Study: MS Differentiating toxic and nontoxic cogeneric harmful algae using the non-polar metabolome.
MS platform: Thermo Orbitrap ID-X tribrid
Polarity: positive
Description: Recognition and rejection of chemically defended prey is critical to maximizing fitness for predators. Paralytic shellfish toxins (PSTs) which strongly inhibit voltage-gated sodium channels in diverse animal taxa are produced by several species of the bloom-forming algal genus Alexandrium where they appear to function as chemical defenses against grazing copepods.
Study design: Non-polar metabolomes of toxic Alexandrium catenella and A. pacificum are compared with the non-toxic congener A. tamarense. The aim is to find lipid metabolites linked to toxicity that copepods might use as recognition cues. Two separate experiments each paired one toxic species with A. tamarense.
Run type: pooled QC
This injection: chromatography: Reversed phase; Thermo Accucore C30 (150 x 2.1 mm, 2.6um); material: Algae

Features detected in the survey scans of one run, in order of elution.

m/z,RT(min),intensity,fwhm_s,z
486.379,1.95,6.6e5,17,1
440.373,1.95,6.0e5,18,-
442.389,1.96,3.0e6,5,1
458.348,1.96,1.4e6,4,1
556.384,1.96,1.1e6,3,1
716.516,1.96,9.6e5,3,1
510.452,1.96,6.3e5,4,1
400.342,1.97,1.6e6,6,1
428.373,1.97,1.0e6,6,1
470.420,1.97,7.4e5,4,1
442.353,1.97,7.1e5,3,1
456.368,1.98,2.6e6,3,1
470.384,1.98,1.7e6,3,1
672.489,1.98,1.6e6,3,1
337.237,1.98,1.2e6,3,-
369.264,1.98,1.1e6,3,1
325.358,1.98,1.1e6,3,1
384.347,1.98,9.0e5,3,-
386.290,1.98,8.9e5,3,1
498.415,1.98,8.6e5,15,1
373.253,1.98,7.6e5,3,1
365.269,1.98,6.8e5,3,1
472.400,1.98,5.5e5,6,-
357.242,1.99,9.4e5,4,1
402.300,1.99,9.4e5,3,-
542.442,1.99,6.1e5,15,-
628.463,1.99,2.8e6,3,1
590.390,1.99,1.5e6,3,1
840.478,1.99,1.2e6,3,1
584.437,2.00,2.8e6,3,1
979.740,2.01,4.0e6,2,1
1001.722,2.01,1.8e6,2,1
652.442,2.01,6.0e5,4,-
173.448,2.02,6.9e5,7,-
728.425,2.02,6.9e5,3,-
1278.745,2.03,3.2e6,3,1
963.567,2.03,3.1e6,3,2
648.891,2.03,2.9e6,3,1
535.321,2.03,1.8e6,3,1
630.379,2.03,1.3e6,4,1
570.358,2.03,8.4e5,4,1
614.484,2.03,8.0e5,6,1
820.600,2.03,7.4e5,3,-
377.236,2.03,7.3e5,3,-
712.463,2.03,7.0e5,4,1
574.395,2.04,2.8e6,6,1
463.131,2.04,2.6e6,3,1
604.406,2.04,1.2e6,3,-
776.573,2.04,9.7e5,3,1
480.157,2.04,8.5e5,3,-
371.101,2.04,8.2e5,3,-
656.437,2.04,6.8e5,6,-
571.342,2.04,6.0e5,2,-
341.248,2.04,5.8e5,9,1
517.310,2.04,5.8e5,4,-
297.082,2.04,5.7e5,3,-
977.583,2.04,5.6e5,3,2
732.547,2.05,1.6e6,3,1
311.294,2.05,1.5e6,4,1
526.431,2.05,1.2e6,5,1
570.458,2.05,9.0e5,6,1
602.426,2.05,7.6e5,6,-
508.188,2.05,7.4e5,3,-
510.343,2.05,5.8e5,2,-
501.340,2.05,5.7e5,3,-
688.521,2.06,2.1e6,3,1
482.405,2.06,1.2e6,6,1
453.360,2.06,9.0e5,3,-
719.471,2.06,7.8e5,4,-
644.494,2.07,2.9e6,3,1
502.316,2.07,1.0e6,3,1
615.405,2.07,9.9e5,3,-
438.379,2.07,9.2e5,6,-
485.290,2.07,7.0e5,3,-
507.272,2.07,6.7e5,2,-
452.358,2.08,4.4e6,3,1
600.468,2.08,3.0e6,3,1
530.348,2.08,2.4e6,3,1
588.411,2.08,1.4e6,5,1
309.242,2.08,1.1e6,6,1
512.431,2.08,8.6e5,19,-
454.389,2.08,6.2e5,5,1
556.442,2.09,3.9e6,3,1
391.263,2.09,3.0e6,3,1
516.389,2.09,2.0e6,6,-
607.183,2.09,6.9e5,4,-
457.314,2.09,6.6e5,3,-
520.355,2.09,6.4e5,3,-
800.604,2.09,5.9e5,2,-
512.416,2.10,3.7e6,3,1
472.363,2.10,3.5e6,3,1
408.332,2.10,2.4e6,3,1
589.319,2.10,7.7e5,3,-
562.402,2.10,5.5e5,3,-
285.290,2.10,4.4e6,3,1
746.520,2.10,2.8e6,3,1
701.246,2.10,2.5e6,3,1
641.188,2.10,2.4e6,4,1
587.321,2.10,8.2e5,3,-
498.415,2.10,7.4e5,18,-
413.287,2.10,6.6e5,2,-
960.553,2.10,5.6e5,6,1
379.321,2.10,5.5e5,6,1
468.389,2.11,3.8e6,3,1
626.426,2.11,1.9e6,4,1
635.467,2.11,1.3e6,2,-
473.345,2.11,1.1e6,3,-
414.358,2.11,9.9e5,6,-
702.479,2.11,6.3e5,3,-
630.511,2.11,6.2e5,2,-
653.477,2.11,5.7e5,2,-
369.300,2.11,5.5e5,6,-
600.411,2.11,5.5e5,8,-
616.442,2.11,5.5e5,10,1
424.363,2.12,3.1e6,3,1
429.319,2.12,1.6e6,3,-
735.498,2.12,1.3e6,2,1
730.543,2.12,8.7e5,3,-
701.282,2.12,5.9e5,3,-
385.292,2.13,1.1e6,3,-
426.394,2.13,9.6e5,5,1
774.515,2.13,6.6e5,3,1
452.395,2.13,6.0e5,3,-
380.337,2.14,2.2e6,3,1
381.336,2.14,1.8e6,4,1
363.311,2.14,1.6e6,3,1
618.379,2.14,1.5e6,3,1
468.441,2.14,1.1e6,4,1
548.301,2.14,1.1e6,4,-
531.274,2.14,8.5e5,3,-
576.332,2.14,8.1e5,3,-
408.368,2.14,7.3e5,4,-
632.395,2.14,5.8e5,3,-
403.284,2.15,2.8e6,4,1
835.529,2.15,2.2e6,2,1
870.573,2.15,1.2e6,3,1
730.531,2.15,1.0e6,2,1
311.237,2.15,9.9e5,3,-
596.416,2.15,9.6e5,3,-
853.540,2.15,8.9e5,2,1
524.794,2.15,6.3e5,2,2
544.384,2.15,6.0e5,3,-
570.473,2.15,5.8e5,23,1
834.534,2.15,5.6e5,3,-
364.342,2.15,5.6e5,3,-
696.468,2.15,5.5e5,4,1
660.429,2.15,5.4e5,3,-
1278.745,2.16,3.8e6,3,1
654.458,2.16,1.7e6,3,1
686.505,2.16,1.6e6,3,1
319.284,2.16,1.5e6,3,1
531.802,2.16,1.4e6,3,2
480.787,2.16,1.3e6,3,2
830.574,2.16,1.1e6,3,1
481.786,2.16,1.1e6,3,2
1055.622,2.16,1.1e6,3,1
755.521,2.16,1.1e6,2,1
834.615,2.16,1.0e6,3,1
336.311,2.16,1.0e6,3,-
630.379,2.16,1.0e6,3,-
848.585,2.16,9.4e5,2,-
482.457,2.16,9.3e5,4,1
398.363,2.16,9.3e5,8,-
411.347,2.16,7.7e5,7,1
474.778,2.16,7.0e5,2,-
978.542,2.16,6.6e5,6,1
473.779,2.16,6.2e5,3,2
919.576,2.16,5.4e5,10,-
744.505,2.17,3.5e6,3,1
642.479,2.17,2.4e6,3,1
487.795,2.17,1.8e6,3,2
456.405,2.17,1.6e6,10,-
488.794,2.17,1.5e6,3,2
530.803,2.17,1.3e6,2,2
538.312,2.17,1.1e6,3,2
353.305,2.17,1.1e6,3,1
537.811,2.17,9.9e5,4,-
1283.701,2.17,9.4e5,2,1
590.351,2.17,9.2e5,3,-
312.363,2.17,9.1e5,3,-
535.321,2.17,8.8e5,3,1
352.321,2.17,7.8e5,8,-
528.426,2.17,7.5e5,11,-
880.509,2.17,7.1e5,3,1
692.473,2.17,6.8e5,2,1
433.329,2.17,6.3e5,3,-
758.520,2.17,6.3e5,3,-
704.452,2.17,6.2e5,3,1
440.410,2.17,6.0e5,6,-
570.437,2.17,5.5e5,13,-
738.426,2.18,4.2e6,3,1
598.453,2.18,2.5e6,3,-
637.306,2.18,2.2e6,3,1
790.589,2.18,1.2e6,3,1
542.442,2.18,6.4e5,18,1
656.452,2.19,3.7e6,3,1
554.426,2.19,2.3e6,3,1
702.536,2.19,1.9e6,3,1
746.563,2.19,1.6e6,3,1
642.458,2.19,9.8e5,4,1
435.395,2.19,9.6e5,3,-
383.316,2.19,7.0e5,7,-
500.431,2.19,6.3e5,18,-
918.573,2.19,6.3e5,8,-
968.556,2.19,6.2e5,4,1
546.400,2.19,5.9e5,3,-
530.405,2.20,2.1e6,4,1
962.547,2.20,1.8e6,4,1
964.563,2.20,1.6e6,6,-
353.389,2.20,1.5e6,4,1
428.373,2.20,1.0e6,8,1
758.472,2.20,6.2e5,3,-
369.348,2.20,5.5e5,4,-
980.558,2.21,3.6e6,5,1
658.510,2.21,2.1e6,3,1
609.198,2.21,1.7e6,4,1
669.256,2.21,1.3e6,3,1
510.400,2.21,1.3e6,3,-
818.542,2.21,7.6e5,9,1
985.513,2.21,7.1e5,7,1
279.232,2.21,5.5e5,3,-
584.416,2.21,4.4e6,3,1
614.484,2.21,3.4e6,3,1
311.258,2.21,3.2e6,3,1
369.384,2.21,1.7e6,3,1
356.316,2.21,1.3e6,3,-
804.562,2.21,1.3e6,3,-
868.509,2.21,1.1e6,3,1
640.204,2.21,9.8e5,3,1
466.374,2.21,9.4e5,3,-
540.462,2.21,7.7e5,19,1
623.178,2.21,7.2e5,3,1
523.374,2.21,7.2e5,3,-
612.483,2.21,6.0e5,18,-
570.458,2.22,3.5e6,3,1
484.436,2.22,2.4e6,5,1
615.405,2.22,1.5e6,7,1
351.253,2.22,1.1e6,3,-
965.566,2.22,9.5e5,6,1
582.509,2.22,8.5e5,12,-
482.420,2.22,8.0e5,7,1
510.452,2.22,7.6e5,8,1
454.426,2.22,7.3e5,7,1
524.467,2.22,6.5e5,11,-
433.274,2.22,6.2e5,3,-
468.405,2.22,6.0e5,7,-
568.494,2.22,5.7e5,17,-
568.457,2.22,5.6e5,14,-
526.431,2.23,3.1e6,4,1
519.408,2.23,1.1e6,3,-
512.467,2.23,8.6e5,5,1
367.321,2.23,8.3e5,5,-
412.379,2.23,7.7e5,4,-
788.567,2.23,7.3e5,3,1
556.457,2.23,7.2e5,18,-
425.363,2.23,7.1e5,7,-
772.521,2.24,2.1e6,3,1
430.389,2.24,1.4e6,3,1
439.378,2.24,1.3e6,6,1
666.458,2.24,1.1e6,4,1
470.420,2.24,1.0e6,10,1
526.483,2.24,8.8e5,4,1
820.557,2.24,8.1e5,11,1
461.360,2.24,7.3e5,4,-
756.457,2.24,6.7e5,3,-
794.503,2.24,6.1e5,3,-
482.405,2.25,3.8e6,3,1
774.552,2.25,3.7e6,3,1
371.101,2.25,3.2e6,3,1
680.473,2.25,2.5e6,3,1
868.557,2.25,2.0e6,3,1
898.604,2.25,1.8e6,3,1
882.609,2.25,1.7e6,4,1
442.389,2.25,1.3e6,7,1
821.445,2.25,1.2e6,4,1
487.361,2.25,1.2e6,2,-
542.478,2.25,6.7e5,11,-
1352.846,2.25,6.2e5,2,-
914.599,2.25,6.2e5,4,1
862.568,2.25,5.5e5,14,-
438.379,2.26,3.2e6,3,1
816.490,2.26,3.0e6,6,1
582.207,2.26,2.9e6,3,1
298.347,2.26,1.9e6,3,1
443.334,2.26,1.6e6,2,-
803.434,2.26,1.1e6,3,1
694.489,2.26,1.1e6,3,-
537.150,2.26,1.0e6,3,-
284.331,2.26,6.8e5,3,-
892.657,2.26,6.8e5,3,-
381.420,2.27,3.2e6,3,1
892.555,2.27,1.2e6,2,1
848.631,2.27,1.0e6,3,1
802.547,2.27,9.7e5,3,-
676.500,2.27,8.3e5,4,-
399.308,2.27,5.5e5,4,-
799.482,2.27,5.4e5,3,-
640.515,2.27,5.4e5,17,-
394.353,2.28,2.8e6,3,1
804.605,2.28,1.7e6,3,1
377.326,2.28,1.6e6,3,-
786.552,2.28,9.4e5,3,1
636.447,2.28,9.4e5,3,1
682.489,2.28,7.2e5,5,-
760.578,2.29,1.7e6,3,1
289.216,2.29,1.3e6,3,-
786.537,2.29,1.1e6,4,1
625.428,2.29,7.7e5,3,2
647.441,2.29,6.4e5,3,2
669.454,2.29,5.6e5,4,2
783.552,2.29,5.5e5,3,-
1008.589,2.30,3.2e6,6,1
333.300,2.30,1.4e6,3,-
350.327,2.30,1.3e6,2,1
802.510,2.30,1.2e6,6,1
488.794,2.30,1.1e6,3,2
554.478,2.30,8.1e5,12,-
397.331,2.30,6.0e5,8,-
599.410,2.30,5.4e5,11,-
818.505,2.31,3.2e6,5,1
716.552,2.31,2.4e6,3,1
800.495,2.31,2.0e6,7,1
487.795,2.31,1.0e6,3,2
990.579,2.31,9.2e5,4,1
848.588,2.31,9.1e5,4,-
603.415,2.31,7.1e5,3,2
354.337,2.31,5.4e5,8,-
784.557,2.31,5.4e5,6,1
772.536,2.32,3.7e6,4,1
672.526,2.32,3.0e6,3,1
353.341,2.32,2.9e6,3,1
540.387,2.32,2.1e6,3,1
805.450,2.32,2.1e6,3,1
502.810,2.32,1.7e6,3,2
494.803,2.32,1.7e6,3,2
501.811,2.32,1.6e6,3,2
798.481,2.32,1.6e6,6,1
784.468,2.32,1.6e6,3,1
495.802,2.32,1.5e6,3,2
992.594,2.32,1.2e6,10,1
714.390,2.32,1.2e6,3,1
860.589,2.32,1.1e6,10,-
823.461,2.32,9.6e5,4,1
526.447,2.32,9.1e5,12,-
581.401,2.32,7.4e5,5,2
602.427,2.32,7.0e5,4,-
387.311,2.32,6.7e5,3,-
628.500,2.33,3.4e6,3,1
427.303,2.33,1.9e6,3,-
620.393,2.33,9.7e5,3,-
790.547,2.33,9.4e5,3,1
559.388,2.33,8.2e5,3,2
872.589,2.33,7.4e5,2,1
537.376,2.33,7.2e5,3,2
878.599,2.33,7.0e5,15,-
1456.937,2.33,6.9e5,3,1
422.348,2.33,6.6e5,3,-
398.399,2.33,6.1e5,4,-
864.620,2.33,6.1e5,3,-
370.368,2.33,5.7e5,4,-
1013.545,2.33,5.6e5,6,1
596.525,2.33,5.4e5,8,-
838.547,2.33,1.9e6,3,1
847.576,2.33,1.3e6,10,-
629.347,2.33,1.2e6,3,1
807.466,2.33,9.4e5,5,1
584.473,2.34,4.0e6,3,1
624.447,2.34,3.5e6,3,1
728.510,2.34,1.3e6,3,1
706.489,2.34,8.5e5,4,1
924.639,2.34,7.3e5,2,-
887.480,2.34,6.9e5,3,-
589.429,2.34,6.0e5,3,-
910.640,2.35,2.5e6,4,1
897.559,2.35,7.4e5,7,-
545.403,2.35,6.6e5,4,-
734.521,2.35,6.2e5,4,-
540.447,2.36,3.5e6,3,1
400.426,2.36,6.8e5,3,-
776.510,2.36,6.6e5,7,1
496.421,2.37,3.9e6,3,1
966.703,2.37,2.5e6,3,1
980.719,2.37,1.1e6,3,1
720.505,2.37,1.1e6,6,1
510.488,2.37,9.4e5,2,1
431.384,2.37,8.2e5,4,-
524.504,2.37,7.9e5,2,-
758.563,2.37,7.5e5,3,-
837.589,2.37,6.6e5,2,-
880.613,2.37,6.5e5,6,1
836.586,2.37,6.1e5,4,-
825.567,2.37,5.8e5,3,-
714.536,2.38,1.2e6,2,1
748.407,2.38,1.2e6,3,1
423.383,2.38,1.0e6,5,-
861.590,2.38,9.6e5,7,1
807.556,2.38,6.9e5,3,1
843.577,2.38,6.8e5,4,1
792.561,2.38,6.7e5,4,-
828.604,2.38,6.6e5,3,1
